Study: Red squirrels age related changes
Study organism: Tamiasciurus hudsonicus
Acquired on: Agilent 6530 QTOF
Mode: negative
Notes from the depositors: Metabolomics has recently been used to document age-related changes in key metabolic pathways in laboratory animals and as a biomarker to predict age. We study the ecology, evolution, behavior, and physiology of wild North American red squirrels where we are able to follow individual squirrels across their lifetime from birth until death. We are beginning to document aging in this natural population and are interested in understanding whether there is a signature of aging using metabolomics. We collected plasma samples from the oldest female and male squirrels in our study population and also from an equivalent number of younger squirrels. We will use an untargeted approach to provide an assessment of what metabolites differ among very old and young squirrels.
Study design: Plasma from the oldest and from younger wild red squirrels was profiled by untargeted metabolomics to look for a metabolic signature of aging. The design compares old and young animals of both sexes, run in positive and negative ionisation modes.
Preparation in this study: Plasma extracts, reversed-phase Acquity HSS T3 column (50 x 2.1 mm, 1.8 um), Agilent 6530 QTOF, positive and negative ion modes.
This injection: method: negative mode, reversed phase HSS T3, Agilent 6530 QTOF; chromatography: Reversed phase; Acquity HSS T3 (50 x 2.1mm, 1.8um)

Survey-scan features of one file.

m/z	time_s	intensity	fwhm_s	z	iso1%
783.576	1302	2.7e3	3	1	54
320.389	1302	1.6e3	7	-	-
495.315	1302	1.6e3	9	-	-
733.499	1302	1.6e3	3	-	-
428.265	1302	1.5e3	3	-	-
661.444	1303	4.8e3	3	-	-
335.221	1303	2.9e3	19	-	-
301.216	1303	2.6e3	3	1	25
444.095	1303	2.2e3	3	-	-
402.154	1303	4.3e3	11	-	-
455.335	1303	2.5e3	6	1	35
812.543	1303	2.3e3	3	1	52
530.286	1303	1.9e3	5	-	-
528.283	1304	5.0e3	5	-	-
611.379	1304	3.8e3	5	1	42
606.302	1304	1.8e3	5	-	-
467.314	1304	1.7e3	7	-	-
527.196	1304	1.0e4	3	1	35
659.146	1304	6.8e3	4	1	50
401.189	1304	2.8e3	9	-	-
223.170	1305	6.6e3	3	1	17
563.173	1305	3.6e3	4	1	44
309.159	1305	1.5e3	7	-	-
497.323	1305	1.4e3	6	-	-
365.141	1305	2.3e3	19	-	-
323.223	1306	4.0e3	8	-	-
455.209	1306	3.2e3	12	-	-
531.294	1306	1.5e3	3	1	41
512.274	1306	3.2e3	13	-	-
299.220	1306	2.6e3	3	-	-
443.154	1306	2.3e3	11	-	-
481.345	1306	1.7e3	6	-	-
444.093	1306	1.6e3	14	-	-
247.170	1306	1.5e3	6	-	-
299.152	1307	4.3e3	23	1	24
480.338	1307	1.6e3	8	-	-
411.216	1307	5.0e3	11	1	30
426.152	1307	1.7e3	7	-	-
521.246	1307	1.7e3	3	1	37
783.576	1308	4.0e3	3	1	55
630.304	1308	2.6e3	7	1	42
459.273	1308	7.8e3	4	1	30
552.286	1308	6.6e3	6	1	41
711.518	1308	5.1e3	3	1	49
482.295	1308	3.0e3	3	-	-
908.601	1308	2.9e3	3	1	51
733.501	1308	2.0e3	4	-	-
836.544	1309	4.0e3	4	1	56
345.234	1309	3.8e3	6	-	-
475.302	1309	3.3e3	2	-	-
381.204	1309	3.2e3	9	1	27
467.300	1309	2.4e3	3	1	44
409.293	1309	2.2e3	3	1	30
301.218	1309	2.2e3	5	-	-
770.534	1309	1.6e3	4	-	-
357.203	1309	1.1e4	4	1	21
321.236	1309	1.0e4	8	-	-
661.445	1309	6.2e3	3	1	44
932.600	1309	2.4e3	3	1	54
438.128	1309	2.4e3	12	1	42
381.258	1309	2.3e3	4	-	-
757.498	1309	1.8e3	5	1	51
325.231	1309	1.8e3	7	-	-
895.557	1309	1.6e3	4	1	50
473.165	1309	1.6e3	4	-	-
860.545	1310	8.5e3	3	1	79
654.302	1310	4.3e3	4	1	41
685.446	1310	3.3e3	3	1	40
446.228	1310	3.0e3	5	-	-
919.556	1310	3.0e3	3	1	56
407.275	1310	2.5e3	8	1	37
884.546	1310	2.2e3	2	-	-
403.174	1310	2.0e3	7	-	-
478.167	1310	1.5e3	4	-	-
474.264	1310	6.3e3	5	-	-
990.572	1310	3.6e3	3	1	60
245.176	1310	1.9e3	3	-	-
329.127	1310	1.8e3	3	-	-
436.202	1310	1.7e3	5	-	-
658.246	1310	1.7e3	3	-	-
791.469	1310	1.7e3	6	-	-
267.158	1311	3.8e3	3	-	-
507.216	1311	3.2e3	4	1	44
899.515	1311	2.8e3	3	1	65
828.505	1311	2.8e3	3	1	47
491.331	1311	1.9e3	5	-	-
328.098	1311	1.8e3	3	-	-
318.070	1311	1.6e3	3	-	-
110.976	1311	1.5e3	46	-	-
549.182	1311	1.4e3	3	-	-
517.243	1311	7.6e3	4	-	-
485.234	1311	4.7e3	3	1	38
239.165	1311	3.0e3	3	-	-
585.234	1311	2.1e3	3	-	-
556.324	1311	2.1e3	4	1	50
966.574	1311	1.7e3	4	1	66
498.264	1312	1.1e4	3	-	-
516.291	1312	2.1e3	3	-	-
526.315	1312	1.0e4	3	1	31
284.223	1312	7.0e3	3	-	-
343.995	1312	1.9e3	45	-	-
365.230	1313	3.4e3	8	1	24
243.197	1313	3.3e3	4	-	-
333.219	1313	3.2e3	7	1	24
942.570	1313	2.6e3	4	1	47
380.217	1313	2.0e3	4	-	-
547.349	1313	1.5e3	6	-	-
438.134	1313	1.8e3	3	-	-
871.545	1313	1.7e3	4	1	51
674.292	1314	3.0e3	4	1	33
598.274	1314	1.6e3	4	-	-
269.212	1314	5.0e3	3	-	-
596.276	1314	4.0e3	4	-	-
610.249	1314	3.5e3	5	1	43
531.287	1314	3.1e3	5	-	-
624.262	1314	2.7e3	5	1	50
664.262	1314	1.5e3	4	-	-
313.238	1315	1.1e4	5	1	22
369.214	1315	5.1e3	7	1	29
405.263	1315	4.2e3	5	1	31
448.156	1315	2.6e3	7	-	-
880.531	1315	2.0e3	5	-	-
433.292	1315	1.9e3	5	1	40
271.227	1316	9.2e3	3	1	13
543.387	1316	6.1e3	3	-	-
503.332	1316	2.0e3	16	-	-
446.100	1316	2.0e3	4	-	-
535.396	1316	2.0e3	4	-	-
439.141	1316	2.0e3	5	-	-
117.929	1316	1.9e3	43	-	-
440.134	1316	1.8e3	4	-	-
401.288	1316	1.5e3	3	-	-
473.292	1316	1.4e3	7	-	-
301.217	1316	1.1e4	3	1	29
639.461	1316	1.0e4	3	1	47
419.154	1316	8.5e3	4	1	36
663.460	1316	7.5e3	3	1	41
455.205	1316	5.7e3	2	-	-
293.212	1316	5.1e3	3	1	26
438.129	1316	3.8e3	3	-	-
380.205	1316	2.3e3	5	-	-
729.427	1316	2.1e3	3	-	-
447.101	1316	2.1e3	2	-	-
723.410	1316	1.9e3	2	-	-
946.635	1316	1.7e3	3	1	42
523.190	1316	1.6e3	5	-	-
467.161	1316	1.4e3	6	1	33
749.536	1317	9.0e3	3	1	51
349.238	1317	5.1e3	15	1	23
445.171	1317	3.5e3	4	-	-
527.328	1317	2.5e3	4	-	-
687.459	1317	2.2e3	3	1	53
115.040	1317	1.9e3	4	-	-
473.162	1317	1.9e3	4	-	-
495.331	1317	1.6e3	15	-	-
465.281	1317	6.3e3	2	1	31
309.172	1317	2.4e3	9	-	-
403.203	1317	2.2e3	5	-	-
382.229	1317	2.2e3	3	-	-
922.617	1317	2.0e3	4	1	52
404.188	1317	1.9e3	5	-	-
773.532	1317	1.5e3	4	1	51
325.238	1318	6.9e3	8	1	26
497.303	1318	3.7e3	3	-	-
323.248	1318	2.7e3	5	-	-
534.268	1318	2.3e3	4	-	-
421.168	1318	2.7e3	7	1	33
295.227	1319	7.2e3	5	1	22
389.232	1319	6.0e3	6	1	22
337.238	1319	4.6e3	18	-	-
838.561	1319	5.8e3	4	1	57
400.250	1319	2.7e3	3	-	-
619.292	1319	1.8e3	11	-	-
840.575	1320	8.0e3	3	1	47
864.574	1320	6.9e3	4	1	55
249.150	1320	6.0e3	4	1	22
413.232	1320	4.3e3	6	1	34
622.290	1320	7.0e3	4	1	34
636.262	1320	5.9e3	4	1	44
700.307	1320	5.7e3	4	1	36
650.278	1320	5.2e3	4	1	52
431.312	1320	4.3e3	7	1	40
950.648	1320	3.6e3	3	1	61
504.315	1320	3.6e3	4	-	-
694.286	1320	2.7e3	2	1	38
690.278	1320	2.4e3	4	-	-
542.296	1320	2.2e3	11	-	-
816.495	1320	2.0e3	4	1	69
768.296	1320	1.8e3	4	1	38
521.345	1321	2.1e3	9	1	36
505.341	1321	1.7e3	3	-	-
762.273	1321	1.6e3	4	-	-
383.225	1321	8.3e3	3	1	29
119.908	1321	1.7e3	10	-	-
543.302	1321	1.7e3	6	-	-
132.868	1321	1.5e3	41	-	-
507.326	1322	6.1e3	3	-	-
995.611	1322	3.8e3	3	1	58
553.328	1322	3.7e3	6	-	-
660.262	1322	2.4e3	5	1	47
543.306	1322	1.8e3	6	-	-
519.298	1322	1.7e3	4	-	-
662.291	1322	1.5e3	3	-	-
516.287	1322	1.1e4	3	1	28
656.318	1322	9.6e3	4	1	38
594.304	1322	5.3e3	3	1	34
544.272	1322	2.8e3	3	-	-
646.292	1322	2.8e3	5	1	44
674.278	1322	2.8e3	4	1	54
724.304	1322	2.3e3	4	1	35
173.926	1322	2.3e3	9	-	-
353.191	1322	2.1e3	3	-	-
380.258	1323	7.4e3	5	-	-
602.303	1323	4.0e3	3	1	35
680.314	1323	1.7e3	3	-	-
498.322	1323	3.7e3	3	-	-
129.937	1323	2.2e3	11	-	-
499.333	1323	1.6e3	6	-	-
144.923	1324	8.2e3	11	1	19
568.269	1324	4.2e3	3	-	-
591.351	1324	3.9e3	5	-	-
433.295	1324	3.5e3	5	1	37
407.282	1324	3.2e3	8	1	29
480.339	1324	1.9e3	14	-	-
163.897	1324	1.9e3	9	-	-
558.241	1324	1.8e3	2	-	-
600.208	1324	1.8e3	3	-	-
592.266	1324	1.8e3	3	-	-
552.332	1324	3.5e3	4	-	-
497.336	1324	1.6e3	5	-	-
583.320	1324	1.5e3	5	-	-
483.367	1325	6.3e3	4	1	40
279.164	1325	2.1e3	7	-	-
505.348	1325	2.1e3	4	1	40
136.892	1325	2.0e3	11	-	-
102.948	1325	1.7e3	5	-	-
568.354	1325	1.6e3	4	-	-
361.238	1325	2.0e3	13	-	-
128.950	1325	1.8e3	35	-	-
248.961	1325	1.7e3	37	-	-
224.063	1325	1.4e3	7	-	-
351.253	1326	4.4e3	4	1	29
335.220	1326	3.1e3	3	1	21
309.174	1326	2.9e3	6	1	24
405.264	1326	2.3e3	5	-	-
409.293	1326	2.2e3	6	-	-
467.335	1326	1.9e3	6	1	33
365.238	1326	1.8e3	5	-	-
449.317	1326	1.6e3	3	-	-
310.237	1326	1.5e3	2	-	-
513.334	1326	1.5e3	3	-	-
325.111	1326	2.3e3	3	-	-
347.254	1326	1.6e3	4	-	-
357.208	1327	1.0e4	3	1	28
622.291	1327	7.4e3	2	1	29
700.307	1327	5.4e3	2	-	-
882.585	1327	3.6e3	3	1	57
744.519	1327	3.6e3	2	-	-
269.211	1327	3.3e3	3	1	18
354.114	1327	3.2e3	3	-	-
694.292	1327	2.8e3	3	1	33
690.278	1327	2.6e3	2	-	-
387.251	1327	1.9e3	4	-	-
768.295	1327	1.7e3	2	-	-
712.264	1327	1.6e3	4	1	32
650.278	1327	8.1e3	4	1	49
636.262	1327	6.9e3	4	1	38
373.116	1327	1.7e3	3	-	-
830.507	1327	1.6e3	4	1	64
816.560	1327	1.5e3	3	-	-
134.864	1327	1.4e3	6	-	-
504.311	1328	8.3e3	4	-	-
386.197	1329	4.9e3	3	-	-
818.590	1329	3.9e3	5	1	48
602.300	1329	3.2e3	4	1	37
528.312	1329	2.7e3	5	-	-
341.213	1329	2.3e3	4	-	-
674.278	1329	2.2e3	4	1	43
660.261	1329	1.7e3	8	-	-
977.564	1330	2.3e3	3	-	-
544.269	1330	4.5e3	3	-	-
529.340	1330	1.4e3	4	-	-
295.227	1331	1.1e4	3	1	25
249.186	1331	9.2e3	5	1	21
323.258	1331	5.5e3	4	1	26
568.272	1331	3.7e3	3	-	-
790.556	1331	1.5e3	3	1	53
225.186	1331	1.0e4	3	1	19
480.315	1331	6.2e3	3	-	-
439.342	1331	4.4e3	4	1	31
744.516	1331	1.5e3	4	1	54
626.277	1332	7.3e3	4	-	-
794.590	1332	5.8e3	4	1	50
439.340	1332	3.8e3	9	1	35
670.288	1332	2.3e3	4	1	35
557.312	1332	2.0e3	4	-	-
834.581	1332	1.6e3	4	-	-
361.235	1332	1.5e3	7	-	-
365.267	1332	6.8e3	4	-	-
598.292	1332	5.2e3	4	1	32
614.341	1332	4.7e3	6	-	-
947.614	1332	3.6e3	3	1	58
842.590	1332	2.3e3	9	1	49
520.268	1332	1.8e3	3	-	-
415.249	1332	1.7e3	7	-	-
866.579	1332	1.5e3	7	-	-
688.267	1332	1.5e3	4	-	-
339.254	1333	8.3e3	6	1	28
526.293	1333	5.5e3	6	-	-
676.305	1333	4.6e3	5	1	32
337.228	1333	2.3e3	4	-	-
379.270	1333	2.1e3	6	-	-
666.277	1333	1.7e3	4	-	-
744.292	1333	1.5e3	4	-	-
367.246	1333	7.8e3	6	1	23
437.327	1333	7.3e3	6	1	28
345.241	1333	4.5e3	7	-	-
257.212	1333	3.8e3	4	-	-
375.253	1333	3.6e3	4	1	25
595.389	1333	2.3e3	4	-	-
622.298	1333	1.7e3	4	-	-
525.365	1334	2.5e3	4	-	-
483.351	1334	1.8e3	6	-	-
119.908	1334	1.7e3	5	-	-
521.343	1334	1.7e3	6	-	-
580.316	1334	7.1e3	3	1	35
658.333	1334	3.6e3	3	1	42
185.118	1334	3.3e3	3	-	-
163.897	1334	1.7e3	6	-	-
144.923	1335	7.1e3	6	-	-
174.955	1335	3.2e3	5	-	-
327.253	1335	2.6e3	5	-	-
553.402	1335	2.5e3	2	-	-
145.925	1335	1.5e3	6	-	-
529.349	1335	1.5e3	4	-	-
385.258	1335	6.5e3	3	-	-
435.312	1335	6.3e3	4	1	37
502.295	1335	4.4e3	4	-	-
381.260	1335	4.0e3	6	1	29
387.252	1335	3.4e3	6	-	-
134.893	1335	3.0e3	3	-	-
503.325	1335	2.9e3	5	-	-
101.935	1335	2.6e3	6	-	-
369.241	1335	2.6e3	3	-	-
459.313	1335	2.5e3	7	1	35
357.216	1335	1.7e3	5	-	-
523.357	1335	1.6e3	7	-	-
535.382	1335	1.5e3	5	-	-
363.253	1336	1.0e4	3	1	22
333.221	1336	8.5e3	2	1	23
351.254	1336	5.7e3	7	1	26
397.171	1336	3.8e3	3	-	-
887.558	1336	3.3e3	9	-	-
482.354	1336	2.5e3	6	-	-
343.253	1336	2.5e3	4	-	-
433.290	1336	2.0e3	6	-	-
485.327	1336	2.0e3	4	-	-
568.361	1336	1.8e3	4	-	-
275.170	1336	1.5e3	7	-	-
426.171	1336	3.0e3	4	-	-
958.670	1336	2.7e3	2	1	51
858.584	1336	2.7e3	3	1	59
407.278	1336	2.6e3	8	-	-
462.330	1336	2.6e3	8	-	-
604.317	1336	2.1e3	3	-	-
956.657	1336	1.6e3	7	-	-
976.674	1336	1.6e3	2	-	-
626.277	1337	8.8e3	8	1	38
629.518	1337	3.7e3	4	1	49
483.360	1337	2.8e3	6	1	34
643.531	1337	2.6e3	3	1	53
445.177	1337	2.5e3	2	1	28
697.421	1337	2.5e3	3	-	-
974.667	1337	1.7e3	4	-	-
688.263	1337	1.7e3	2	-	-
719.438	1337	2.3e3	2	-	-
480.312	1338	1.1e4	6	-	-
467.197	1338	1.9e3	3	-	-
225.186	1339	3.1e3	3	-	-
271.228	1339	9.4e3	3	1	16
542.542	1339	2.8e3	5	-	-
770.534	1340	1.5e3	3	1	67
295.228	1340	5.0e3	3	1	25
520.269	1340	2.9e3	3	-	-
343.189	1340	1.4e3	3	-	-
973.627	1341	3.2e3	3	-	-
512.340	1341	1.4e3	3	-	-
342.265	1341	5.8e3	3	-	-
806.502	1341	5.5e3	5	1	53
997.629	1341	4.2e3	3	1	60
976.682	1341	3.3e3	3	1	52
958.672	1341	2.9e3	5	1	59
371.280	1341	2.6e3	3	-	-
956.652	1341	1.5e3	5	1	61
389.269	1342	1.0e4	9	1	28
676.303	1342	6.9e3	4	-	-
482.355	1342	6.0e3	5	-	-
658.334	1342	5.0e3	3	1	38
373.270	1342	3.5e3	4	1	27
960.684	1342	2.5e3	5	1	65
